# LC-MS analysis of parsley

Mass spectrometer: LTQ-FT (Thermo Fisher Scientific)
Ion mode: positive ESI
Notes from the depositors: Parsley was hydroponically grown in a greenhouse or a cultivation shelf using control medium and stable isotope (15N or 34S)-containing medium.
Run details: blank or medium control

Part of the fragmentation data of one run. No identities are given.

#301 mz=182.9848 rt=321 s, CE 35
| m/z | rel. int. |
|---|---|
| 141.899 | 100 |

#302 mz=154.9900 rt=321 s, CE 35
| m/z | rel. int. |
|---|---|
| 113.883 | 100 |

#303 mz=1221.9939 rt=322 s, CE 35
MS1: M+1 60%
| m/z | rel. int. |
|---|---|
| 646.252 | 3 |
| 666.127 | 3 |
| 766.136 | 8 |
| 777.784 | 7 |
| 845.409 | 3 |
| 857.913 | 3 |
| 878.085 | 19 |
| 879.227 | 3 |
| 890.215 | 19 |
| 969.959 | 6 |
| 978.089 | 16 |
| 990.149 | 33 |
| 991.299 | 7 |
| 1070.042 | 2 |
| 1090.132 | 100 |
| 1091.227 | 6 |
| 1108.460 | 5 |
| 1152.594 | 5 |

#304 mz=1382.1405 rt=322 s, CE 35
| m/z | rel. int. |
|---|---|
| 1335.161 | 43 |
| 1358.674 | 100 |
| 1374.374 | 20 |

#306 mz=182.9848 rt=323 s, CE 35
| m/z | rel. int. |
|---|---|
| 141.893 | 100 |
| 159.693 | 2 |

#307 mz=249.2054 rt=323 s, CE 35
| m/z | rel. int. |
|---|---|
| 100.993 | 5 |
| 115.032 | 30 |
| 116.855 | 12 |
| 161.106 | 3 |
| 172.989 | 100 |
| 175.019 | 17 |
| 176.980 | 2 |
| 191.102 | 5 |
| 193.071 | 13 |
| 203.122 | 20 |
| 204.877 | 5 |
| 206.955 | 8 |
| 207.971 | 16 |
| 208.979 | 13 |
| 220.965 | 7 |
| 226.956 | 3 |
| 231.074 | 25 |

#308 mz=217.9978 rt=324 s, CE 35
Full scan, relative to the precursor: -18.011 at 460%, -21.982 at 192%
| m/z | rel. int. |
|---|---|
| 172.076 | 17 |
| 175.155 | 3 |
| 177.011 | 87 |
| 188.991 | 5 |
| 190.128 | 5 |
| 194.877 | 8 |
| 197.861 | 2 |
| 200.043 | 100 |

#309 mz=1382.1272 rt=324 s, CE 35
| m/z | rel. int. |
|---|---|
| 1212.338 | 100 |
| 1320.082 | 60 |
| 1328.530 | 29 |

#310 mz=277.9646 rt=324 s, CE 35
| m/z | rel. int. |
|---|---|
| 90.881 | 3 |
| 162.193 | 3 |
| 163.004 | 2 |
| 164.980 | 3 |
| 192.016 | 4 |
| 195.189 | 8 |
| 217.946 | 10 |
| 221.171 | 4 |
| 222.106 | 3 |
| 231.117 | 17 |
| 231.944 | 14 |
| 233.783 | 2 |
| 235.252 | 100 |
| 236.298 | 31 |
| 236.998 | 97 |
| 242.914 | 4 |
| 250.282 | 4 |
| 254.105 | 3 |
| 255.213 | 8 |
| 260.087 | 34 |
| 262.771 | 4 |

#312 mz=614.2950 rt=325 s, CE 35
| m/z | rel. int. |
|---|---|
| 227.057 | 30 |
| 283.296 | 32 |
| 287.188 | 25 |
| 329.380 | 39 |
| 508.033 | 57 |
| 523.331 | 20 |
| 533.240 | 26 |
| 536.437 | 23 |
| 539.437 | 70 |
| 567.701 | 100 |
| 570.045 | 25 |
| 571.846 | 38 |
| 577.886 | 63 |
| 582.534 | 51 |
| 588.845 | 49 |
| 592.825 | 50 |
| 593.615 | 54 |
| 596.167 | 97 |
| 596.780 | 24 |
| 597.567 | 40 |
| 600.015 | 33 |
| 605.962 | 41 |

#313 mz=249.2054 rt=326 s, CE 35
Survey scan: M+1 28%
| m/z | rel. int. |
|---|---|
| 101.023 | 7 |
| 114.991 | 49 |
| 116.977 | 16 |
| 158.847 | 5 |
| 161.030 | 2 |
| 173.099 | 100 |
| 175.030 | 16 |
| 191.039 | 3 |
| 193.082 | 10 |
| 203.113 | 25 |
| 203.945 | 5 |
| 205.035 | 6 |
| 207.025 | 9 |
| 207.943 | 37 |
| 208.923 | 17 |
| 213.169 | 5 |
| 221.055 | 20 |
| 225.896 | 4 |
| 226.840 | 5 |
| 231.028 | 40 |

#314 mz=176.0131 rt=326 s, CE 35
| m/z | rel. int. |
|---|---|
| 129.913 | 27 |
| 130.956 | 3 |
| 132.096 | 3 |
| 133.088 | 4 |
| 134.106 | 11 |
| 135.043 | 36 |
| 136.898 | 3 |
| 148.109 | 19 |
| 149.066 | 3 |
| 152.893 | 4 |
| 157.882 | 100 |
| 159.065 | 5 |
| 161.096 | 3 |

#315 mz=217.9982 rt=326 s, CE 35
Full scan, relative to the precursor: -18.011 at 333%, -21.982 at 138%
| m/z | rel. int. |
|---|---|
| 135.021 | 2 |
| 159.072 | 3 |
| 161.146 | 4 |
| 161.996 | 2 |
| 171.005 | 2 |
| 172.001 | 11 |
| 174.018 | 6 |
| 176.899 | 85 |
| 190.059 | 5 |
| 194.854 | 12 |
| 199.861 | 100 |

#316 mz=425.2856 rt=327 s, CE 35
| m/z | rel. int. |
|---|---|
| 199.246 | 14 |
| 205.233 | 30 |
| 227.278 | 9 |
| 232.928 | 14 |
| 284.995 | 20 |
| 299.225 | 13 |
| 322.804 | 16 |
| 339.877 | 12 |
| 341.195 | 20 |
| 365.089 | 15 |
| 369.016 | 28 |
| 380.198 | 10 |
| 383.891 | 100 |
| 389.704 | 24 |
| 393.898 | 14 |
| 397.288 | 26 |
| 401.679 | 11 |
| 404.440 | 17 |
| 406.862 | 75 |
| 408.360 | 10 |
| 413.802 | 16 |
| 415.690 | 52 |

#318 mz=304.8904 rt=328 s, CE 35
| m/z | rel. int. |
|---|---|
| 258.895 | 92 |
| 262.863 | 26 |
| 263.945 | 100 |
| 269.334 | 3 |
| 276.233 | 5 |
| 276.878 | 14 |
| 281.040 | 10 |
| 281.900 | 15 |
| 284.062 | 3 |
| 286.170 | 3 |
| 287.208 | 4 |

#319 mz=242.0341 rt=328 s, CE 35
| m/z | rel. int. |
|---|---|
| 154.096 | 4 |
| 169.921 | 5 |
| 171.213 | 6 |
| 196.006 | 7 |
| 201.002 | 100 |
| 207.246 | 3 |
| 214.076 | 4 |
| 218.882 | 4 |
| 221.262 | 4 |
| 222.959 | 4 |
| 224.077 | 14 |
| 233.191 | 3 |

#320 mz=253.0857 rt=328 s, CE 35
| m/z | rel. int. |
|---|---|
| 98.931 | 6 |
| 126.130 | 7 |
| 133.044 | 5 |
| 151.016 | 36 |
| 165.124 | 7 |
| 175.111 | 16 |
| 176.913 | 15 |
| 191.127 | 5 |
| 195.184 | 25 |
| 197.137 | 22 |
| 209.002 | 18 |
| 210.041 | 5 |
| 211.203 | 20 |
| 211.967 | 61 |
| 218.054 | 7 |
| 225.214 | 30 |
| 226.166 | 8 |
| 229.974 | 12 |
| 232.814 | 19 |
| 235.113 | 100 |
| 238.058 | 15 |
| 239.260 | 20 |

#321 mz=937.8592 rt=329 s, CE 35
| m/z | rel. int. |
|---|---|
| 337.311 | 62 |
| 417.358 | 100 |
| 431.202 | 59 |
| 451.171 | 29 |
| 639.177 | 15 |
| 790.168 | 17 |
| 804.800 | 26 |
| 837.505 | 27 |
| 869.695 | 10 |
| 891.675 | 35 |
| 892.857 | 44 |
| 905.397 | 66 |
| 909.815 | 27 |
| 914.620 | 27 |
| 919.608 | 59 |
| 930.628 | 22 |

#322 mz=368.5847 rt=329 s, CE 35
| m/z | rel. int. |
|---|---|
| 185.932 | 6 |
| 213.163 | 5 |
| 215.202 | 8 |
| 248.051 | 20 |
| 264.317 | 5 |
| 277.065 | 5 |
| 278.107 | 5 |
| 281.315 | 16 |
| 287.299 | 9 |
| 294.339 | 10 |
| 295.364 | 9 |
| 313.086 | 12 |
| 322.146 | 13 |
| 323.048 | 8 |
| 324.143 | 7 |
| 327.303 | 100 |
| 328.045 | 58 |
| 341.377 | 10 |
| 344.990 | 21 |
| 346.377 | 8 |
| 351.394 | 37 |
| 364.694 | 9 |

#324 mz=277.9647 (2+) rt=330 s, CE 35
| m/z | rel. int. |
|---|---|
| 134.990 | 5 |
| 149.124 | 4 |
| 150.971 | 4 |
| 164.955 | 4 |
| 172.195 | 6 |
| 173.228 | 8 |
| 218.014 | 4 |
| 219.202 | 6 |
| 231.246 | 7 |
| 232.069 | 9 |
| 233.423 | 4 |
| 234.610 | 16 |
| 235.251 | 100 |
| 236.340 | 38 |
| 237.017 | 75 |
| 241.047 | 4 |
| 250.269 | 6 |
| 254.649 | 15 |
| 255.270 | 4 |
| 259.356 | 19 |
| 260.085 | 27 |
| 287.423 | 5 |

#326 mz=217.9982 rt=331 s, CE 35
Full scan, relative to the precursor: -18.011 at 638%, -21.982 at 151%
| m/z | rel. int. |
|---|---|
| 155.009 | 3 |
| 161.206 | 5 |
| 172.085 | 17 |
| 174.994 | 2 |
| 176.952 | 100 |
| 188.980 | 3 |
| 194.884 | 14 |
| 199.216 | 10 |
| 199.903 | 98 |

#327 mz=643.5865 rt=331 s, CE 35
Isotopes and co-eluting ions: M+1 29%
| m/z | rel. int. |
|---|---|
| 279.245 | 15 |
| 334.413 | 25 |
| 432.803 | 13 |
| 485.146 | 15 |
| 506.548 | 5 |
| 579.890 | 7 |
| 583.290 | 16 |
| 587.486 | 13 |
| 597.047 | 28 |
| 598.337 | 18 |
| 600.966 | 7 |
| 603.212 | 13 |
| 615.547 | 9 |
| 616.165 | 27 |
| 617.898 | 15 |
| 624.783 | 79 |
| 626.086 | 87 |
| 629.967 | 100 |

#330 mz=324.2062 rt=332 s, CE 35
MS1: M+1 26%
| m/z | rel. int. |
|---|---|
| 212.151 | 3 |
| 268.164 | 100 |

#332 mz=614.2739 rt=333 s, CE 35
| m/z | rel. int. |
|---|---|
| 177.136 | 18 |
| 344.090 | 100 |
| 356.694 | 14 |
| 406.864 | 12 |
| 446.800 | 15 |
| 516.510 | 9 |
| 539.323 | 34 |
| 541.510 | 36 |
| 551.265 | 28 |
| 553.074 | 30 |
| 554.066 | 19 |
| 565.944 | 11 |
| 567.620 | 15 |
| 570.517 | 29 |
| 571.222 | 31 |
| 572.799 | 46 |
| 579.050 | 58 |
| 590.131 | 71 |
| 590.980 | 32 |
| 594.151 | 21 |
| 596.317 | 75 |
| 597.117 | 33 |

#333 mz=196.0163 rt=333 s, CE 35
| m/z | rel. int. |
|---|---|
| 88.987 | 5 |
| 110.046 | 2 |
| 133.087 | 6 |
| 138.067 | 53 |
| 139.138 | 9 |
| 151.131 | 3 |
| 151.995 | 5 |
| 153.077 | 2 |
| 154.857 | 100 |
| 168.012 | 3 |
| 176.992 | 5 |
| 177.971 | 5 |

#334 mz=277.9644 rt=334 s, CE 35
| m/z | rel. int. |
|---|---|
| 120.959 | 3 |
| 135.118 | 2 |
| 136.117 | 3 |
| 173.142 | 2 |
| 218.249 | 5 |
| 219.077 | 4 |
| 221.051 | 5 |
| 222.205 | 3 |
| 231.237 | 5 |
| 232.087 | 7 |
| 235.095 | 100 |
| 236.206 | 23 |
| 236.986 | 61 |
| 248.871 | 3 |
| 254.882 | 3 |
| 259.298 | 11 |
| 259.945 | 30 |
| 260.836 | 4 |

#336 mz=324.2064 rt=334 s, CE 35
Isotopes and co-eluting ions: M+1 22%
| m/z | rel. int. |
|---|---|
| 212.057 | 3 |
| 268.170 | 100 |

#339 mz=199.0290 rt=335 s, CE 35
| m/z | rel. int. |
|---|---|
| 66.895 | 3 |
| 68.898 | 6 |
| 70.898 | 2 |
| 71.958 | 3 |
| 78.960 | 3 |
| 81.058 | 6 |
| 82.931 | 16 |
| 84.021 | 2 |
| 85.994 | 3 |
| 93.034 | 5 |
| 94.986 | 7 |
| 96.954 | 15 |
| 100.030 | 7 |
| 106.984 | 8 |
| 111.111 | 10 |
| 114.004 | 5 |
| 121.137 | 7 |
| 128.103 | 4 |
| 158.021 | 100 |
| 163.157 | 3 |
| 180.099 | 3 |
| 181.161 | 4 |

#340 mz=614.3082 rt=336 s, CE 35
| m/z | rel. int. |
|---|---|
| 227.135 | 31 |
| 263.128 | 14 |
| 285.189 | 54 |
| 288.086 | 11 |
| 305.089 | 22 |
| 312.992 | 18 |
| 353.263 | 16 |
| 375.204 | 52 |
| 494.883 | 34 |
| 509.352 | 19 |
| 525.570 | 21 |
| 540.222 | 44 |
| 554.670 | 20 |
| 558.667 | 53 |
| 567.920 | 53 |
| 569.137 | 87 |
| 573.652 | 57 |
| 578.018 | 23 |
| 587.869 | 17 |
| 596.005 | 100 |
| 596.933 | 27 |
| 604.764 | 81 |

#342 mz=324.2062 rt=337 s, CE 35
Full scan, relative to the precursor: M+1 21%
| m/z | rel. int. |
|---|---|
| 212.099 | 3 |
| 268.151 | 100 |

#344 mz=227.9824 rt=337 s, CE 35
| m/z | rel. int. |
|---|---|
| 186.886 | 100 |

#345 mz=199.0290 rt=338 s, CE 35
| m/z | rel. int. |
|---|---|
| 67.067 | 2 |
| 68.995 | 7 |
| 72.100 | 3 |
| 78.926 | 3 |
| 81.015 | 6 |
| 82.952 | 12 |
| 85.993 | 2 |
| 93.090 | 4 |
| 94.958 | 5 |
| 96.917 | 16 |
| 99.984 | 5 |
| 107.008 | 6 |
| 111.118 | 9 |
| 114.032 | 5 |
| 121.015 | 7 |
| 128.080 | 3 |
| 139.140 | 2 |
| 156.167 | 2 |
| 157.924 | 100 |
| 163.156 | 2 |
| 171.028 | 3 |
| 180.990 | 2 |

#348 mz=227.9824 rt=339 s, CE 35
| m/z | rel. int. |
|---|---|
| 186.864 | 100 |
| 210.038 | 2 |

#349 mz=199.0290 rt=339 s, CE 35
| m/z | rel. int. |
|---|---|
| 67.017 | 4 |
| 68.932 | 9 |
| 72.037 | 4 |
| 78.970 | 2 |
| 81.089 | 7 |
| 82.885 | 16 |
| 83.925 | 2 |
| 86.048 | 2 |
| 93.019 | 8 |
| 95.052 | 9 |
| 97.017 | 16 |
| 98.020 | 2 |
| 100.055 | 5 |
| 106.995 | 8 |
| 109.094 | 3 |
| 111.096 | 13 |
| 121.023 | 6 |
| 125.001 | 5 |
| 128.100 | 4 |
| 142.159 | 2 |
| 157.889 | 100 |
| 180.981 | 4 |

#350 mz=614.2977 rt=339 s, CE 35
| m/z | rel. int. |
|---|---|
| 230.944 | 12 |
| 288.158 | 6 |
| 401.242 | 14 |
| 462.815 | 7 |
| 475.134 | 14 |
| 481.826 | 9 |
| 491.351 | 21 |
| 501.142 | 10 |
| 507.798 | 12 |
| 522.821 | 9 |
| 523.644 | 18 |
| 536.784 | 23 |
| 540.201 | 6 |
| 552.745 | 19 |
| 568.485 | 10 |
| 573.531 | 8 |
| 575.735 | 9 |
| 577.904 | 38 |
| 584.718 | 19 |
| 595.985 | 100 |
| 597.576 | 7 |

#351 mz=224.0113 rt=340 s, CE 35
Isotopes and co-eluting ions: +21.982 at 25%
| m/z | rel. int. |
|---|---|
| 107.052 | 4 |
| 152.163 | 3 |
| 178.068 | 2 |
| 180.007 | 3 |
| 182.924 | 100 |
| 195.068 | 5 |
| 196.090 | 5 |
| 200.884 | 15 |
| 204.010 | 3 |
| 205.038 | 5 |
| 206.010 | 8 |
| 207.093 | 26 |
| 208.215 | 7 |
| 215.176 | 3 |

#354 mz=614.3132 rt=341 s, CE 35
| m/z | rel. int. |
|---|---|
| 295.170 | 25 |
| 374.706 | 25 |
| 384.866 | 100 |
| 468.372 | 33 |
| 475.810 | 17 |
| 479.955 | 23 |
| 486.863 | 37 |
| 543.590 | 69 |
| 550.938 | 33 |
| 552.031 | 64 |
| 554.693 | 12 |
| 567.891 | 93 |
| 571.862 | 9 |
| 573.078 | 41 |
| 573.991 | 14 |
| 586.215 | 21 |
| 587.890 | 19 |
| 590.526 | 56 |
| 593.822 | 68 |
| 595.278 | 33 |
| 596.286 | 82 |
| 604.822 | 93 |

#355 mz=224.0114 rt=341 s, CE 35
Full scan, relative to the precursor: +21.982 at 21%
| m/z | rel. int. |
|---|---|
| 123.143 | 2 |
| 135.012 | 4 |
| 136.830 | 2 |
| 149.157 | 3 |
| 152.094 | 8 |
| 153.086 | 10 |
| 167.140 | 4 |
| 182.922 | 100 |
| 195.097 | 5 |
| 196.227 | 2 |
| 200.957 | 6 |
| 205.188 | 2 |
| 206.110 | 13 |
| 207.107 | 15 |
| 208.090 | 12 |

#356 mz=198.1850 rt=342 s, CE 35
| m/z | rel. int. |
|---|---|
| 67.063 | 11 |
| 68.947 | 22 |
| 72.077 | 6 |
| 79.047 | 9 |
| 81.071 | 24 |
| 83.072 | 48 |
| 86.054 | 9 |
| 93.046 | 20 |
| 95.065 | 25 |
| 97.086 | 48 |
| 99.969 | 15 |
| 106.929 | 30 |
| 109.028 | 6 |
| 111.043 | 18 |
| 114.015 | 14 |
| 121.114 | 29 |
| 124.985 | 9 |
| 128.088 | 10 |
| 135.089 | 7 |
| 142.042 | 6 |
| 157.007 | 100 |
| 180.025 | 30 |

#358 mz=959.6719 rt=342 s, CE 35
| m/z | rel. int. |
|---|---|
| 631.322 | 27 |
| 680.732 | 19 |
| 895.813 | 49 |
| 925.337 | 100 |
| 932.637 | 19 |
| 944.444 | 14 |

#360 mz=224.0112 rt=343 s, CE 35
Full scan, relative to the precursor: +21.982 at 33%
| m/z | rel. int. |
|---|---|
| 153.172 | 7 |
| 179.159 | 2 |
| 182.947 | 100 |
| 187.157 | 2 |
| 194.995 | 4 |
| 196.171 | 4 |
| 197.027 | 3 |
| 200.774 | 4 |
| 205.924 | 6 |
| 207.157 | 22 |
| 208.130 | 6 |
| 209.044 | 3 |
| 210.250 | 3 |

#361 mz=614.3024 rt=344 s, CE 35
| m/z | rel. int. |
|---|---|
| 287.062 | 5 |
| 309.223 | 12 |
| 323.910 | 64 |
| 367.263 | 18 |
| 464.534 | 26 |
| 481.381 | 45 |
| 498.527 | 26 |
| 503.060 | 33 |
| 528.324 | 24 |
| 567.588 | 20 |
| 569.075 | 21 |
| 571.116 | 8 |
| 572.688 | 35 |
| 577.866 | 8 |
| 584.991 | 10 |
| 594.138 | 6 |
| 596.155 | 100 |
| 597.137 | 11 |
| 605.090 | 42 |

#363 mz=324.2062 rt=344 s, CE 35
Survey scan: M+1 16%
| m/z | rel. int. |
|---|---|
| 212.148 | 4 |
| 268.166 | 71 |
| 269.184 | 100 |
| 283.822 | 3 |
| 306.966 | 5 |

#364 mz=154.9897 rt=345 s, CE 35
| m/z | rel. int. |
|---|---|
| 113.879 | 100 |

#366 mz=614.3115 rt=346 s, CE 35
| m/z | rel. int. |
|---|---|
| 265.927 | 34 |
| 308.238 | 41 |
| 361.335 | 24 |
| 423.008 | 40 |
| 425.316 | 22 |
| 453.330 | 33 |
| 478.789 | 51 |
| 481.363 | 24 |
| 529.190 | 15 |
| 538.685 | 19 |
| 554.574 | 55 |
| 567.654 | 33 |
| 570.575 | 14 |
| 572.450 | 59 |
| 582.839 | 66 |
| 585.677 | 77 |
| 586.859 | 100 |
| 588.188 | 33 |
| 594.885 | 21 |
| 596.291 | 56 |
| 602.226 | 17 |
| 605.407 | 38 |

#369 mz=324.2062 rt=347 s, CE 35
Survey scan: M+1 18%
| m/z | rel. int. |
|---|---|
| 212.133 | 3 |
| 213.194 | 2 |
| 268.244 | 64 |
| 269.209 | 100 |
| 307.006 | 4 |

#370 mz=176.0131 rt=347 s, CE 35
| m/z | rel. int. |
|---|---|
| 116.034 | 3 |
| 129.884 | 29 |
| 132.915 | 3 |
| 134.090 | 3 |
| 135.030 | 33 |
| 148.054 | 28 |
| 152.853 | 3 |
| 154.927 | 4 |
| 157.935 | 100 |
| 159.061 | 5 |
| 161.116 | 2 |

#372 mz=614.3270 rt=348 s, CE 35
| m/z | rel. int. |
|---|---|
| 178.114 | 11 |
| 427.206 | 33 |
| 459.347 | 11 |
| 543.827 | 41 |
| 555.246 | 39 |
| 555.873 | 7 |
| 567.334 | 20 |
| 567.956 | 16 |
| 572.996 | 17 |
| 576.744 | 23 |
| 587.394 | 75 |
| 588.714 | 12 |
| 595.783 | 100 |
| 596.564 | 31 |
| 597.291 | 53 |
| 598.515 | 54 |

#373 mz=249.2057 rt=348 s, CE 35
| m/z | rel. int. |
|---|---|
| 101.034 | 5 |
| 115.033 | 27 |
| 116.919 | 15 |
| 133.026 | 3 |
| 160.975 | 3 |
| 172.979 | 100 |
| 174.986 | 10 |
| 188.984 | 2 |
| 193.036 | 5 |
| 203.066 | 9 |
| 205.094 | 5 |
| 206.988 | 8 |
| 208.026 | 12 |
| 208.896 | 8 |
| 220.872 | 7 |
| 225.811 | 4 |
| 230.996 | 17 |

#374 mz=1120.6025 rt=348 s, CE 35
| m/z | rel. int. |
|---|---|
| 890.019 | 13 |
| 990.456 | 100 |
| 1074.690 | 84 |
| 1075.660 | 39 |
| 1111.424 | 33 |

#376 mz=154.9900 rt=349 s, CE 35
| m/z | rel. int. |
|---|---|
| 113.908 | 100 |

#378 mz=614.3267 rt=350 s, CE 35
| m/z | rel. int. |
|---|---|
| 184.181 | 23 |
| 329.254 | 27 |
| 411.962 | 27 |
| 491.305 | 42 |
| 519.755 | 31 |
| 538.244 | 29 |
| 560.102 | 100 |
| 566.946 | 95 |
| 568.107 | 60 |
| 570.357 | 53 |
| 571.086 | 71 |
| 572.663 | 50 |
| 578.231 | 33 |
| 585.535 | 27 |
| 587.994 | 51 |
| 589.899 | 36 |
| 593.090 | 93 |
| 593.909 | 68 |
| 596.013 | 52 |
| 597.108 | 22 |
| 601.795 | 55 |
| 610.476 | 45 |

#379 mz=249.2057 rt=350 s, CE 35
| m/z | rel. int. |
|---|---|
| 100.861 | 7 |
| 114.967 | 28 |
| 117.059 | 10 |
| 135.139 | 3 |
| 158.883 | 2 |
| 173.025 | 100 |
| 174.985 | 12 |
| 188.924 | 2 |
| 191.120 | 3 |
| 193.077 | 7 |
| 203.060 | 17 |
| 204.962 | 7 |
| 206.868 | 5 |
| 207.897 | 13 |
| 208.989 | 9 |
| 220.995 | 7 |
| 231.126 | 27 |

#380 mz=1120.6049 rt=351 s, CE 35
| m/z | rel. int. |
|---|---|
| 678.104 | 50 |
| 970.113 | 42 |
| 990.447 | 100 |
| 1033.847 | 50 |

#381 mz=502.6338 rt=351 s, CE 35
| m/z | rel. int. |
|---|---|
| 177.059 | 13 |
| 260.253 | 13 |
| 281.140 | 20 |
| 346.047 | 10 |
| 353.175 | 25 |
| 359.392 | 25 |
| 401.319 | 30 |
| 407.044 | 19 |
| 415.085 | 27 |
| 446.147 | 12 |
| 455.659 | 13 |
| 456.286 | 53 |
| 461.097 | 35 |
| 466.830 | 30 |
| 473.465 | 42 |
| 475.159 | 17 |
| 478.078 | 15 |
| 479.437 | 17 |
| 481.974 | 23 |
| 484.251 | 100 |
| 485.188 | 56 |
| 494.333 | 17 |

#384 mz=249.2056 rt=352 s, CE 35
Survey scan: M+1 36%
| m/z | rel. int. |
|---|---|
| 100.934 | 9 |
| 114.930 | 30 |
| 116.899 | 13 |
| 133.088 | 4 |
| 143.925 | 3 |
| 158.812 | 2 |
| 173.041 | 100 |
| 174.999 | 11 |
| 193.149 | 4 |
| 203.133 | 14 |
| 205.034 | 3 |
| 208.005 | 19 |
| 209.003 | 13 |
| 220.972 | 7 |
| 225.761 | 5 |
| 231.163 | 14 |

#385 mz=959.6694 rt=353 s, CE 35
| m/z | rel. int. |
|---|---|
| 882.237 | 19 |
| 886.645 | 18 |
| 916.237 | 15 |
| 924.480 | 15 |
| 941.257 | 100 |
| 941.885 | 12 |
| 949.271 | 7 |
| 951.247 | 29 |

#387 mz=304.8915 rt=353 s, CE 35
| m/z | rel. int. |
|---|---|
| 258.842 | 66 |
| 262.847 | 21 |
| 263.943 | 100 |
| 280.905 | 4 |
| 286.230 | 5 |
| 287.066 | 5 |

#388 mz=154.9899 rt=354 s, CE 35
| m/z | rel. int. |
|---|---|
| 113.849 | 100 |

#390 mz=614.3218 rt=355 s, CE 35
| m/z | rel. int. |
|---|---|
| 382.197 | 13 |
| 468.088 | 19 |
| 498.391 | 26 |
| 506.785 | 23 |
| 508.981 | 5 |
| 521.099 | 6 |
| 527.288 | 16 |
| 552.774 | 14 |
| 554.884 | 100 |
| 568.488 | 39 |
| 569.658 | 33 |
| 570.991 | 13 |
| 572.584 | 27 |
| 573.202 | 7 |
| 578.220 | 49 |
| 578.975 | 4 |
| 586.612 | 31 |
| 594.637 | 8 |
| 595.586 | 79 |
| 597.132 | 24 |

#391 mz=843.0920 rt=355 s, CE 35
| m/z | rel. int. |
|---|---|
| 718.277 | 60 |
| 770.901 | 45 |
| 789.322 | 36 |
| 796.765 | 66 |
| 797.628 | 100 |
| 804.346 | 54 |
| 806.192 | 44 |
| 807.834 | 45 |
| 822.518 | 30 |
| 824.328 | 66 |

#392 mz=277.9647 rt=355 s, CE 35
| m/z | rel. int. |
|---|---|
| 97.051 | 2 |
| 165.888 | 2 |
| 177.072 | 3 |
| 181.029 | 3 |
| 192.907 | 2 |
| 215.269 | 3 |
| 221.274 | 2 |
| 231.171 | 8 |
| 231.876 | 5 |
| 235.231 | 100 |
| 237.054 | 70 |
| 241.101 | 3 |
| 249.066 | 5 |
| 249.966 | 13 |
| 251.101 | 3 |
| 254.944 | 9 |
| 256.939 | 2 |
| 258.727 | 4 |
| 260.095 | 37 |
| 263.328 | 4 |

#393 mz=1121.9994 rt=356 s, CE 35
| m/z | rel. int. |
|---|---|
| 574.125 | 3 |
| 624.007 | 3 |
| 667.066 | 5 |
| 746.005 | 6 |
| 754.513 | 3 |
| 766.091 | 2 |
| 767.189 | 4 |
| 778.150 | 12 |
| 779.182 | 3 |
| 790.294 | 14 |
| 878.155 | 24 |
| 879.038 | 5 |
| 879.957 | 3 |
| 890.068 | 43 |
| 891.054 | 6 |
| 970.101 | 7 |
| 990.096 | 100 |
| 991.162 | 31 |
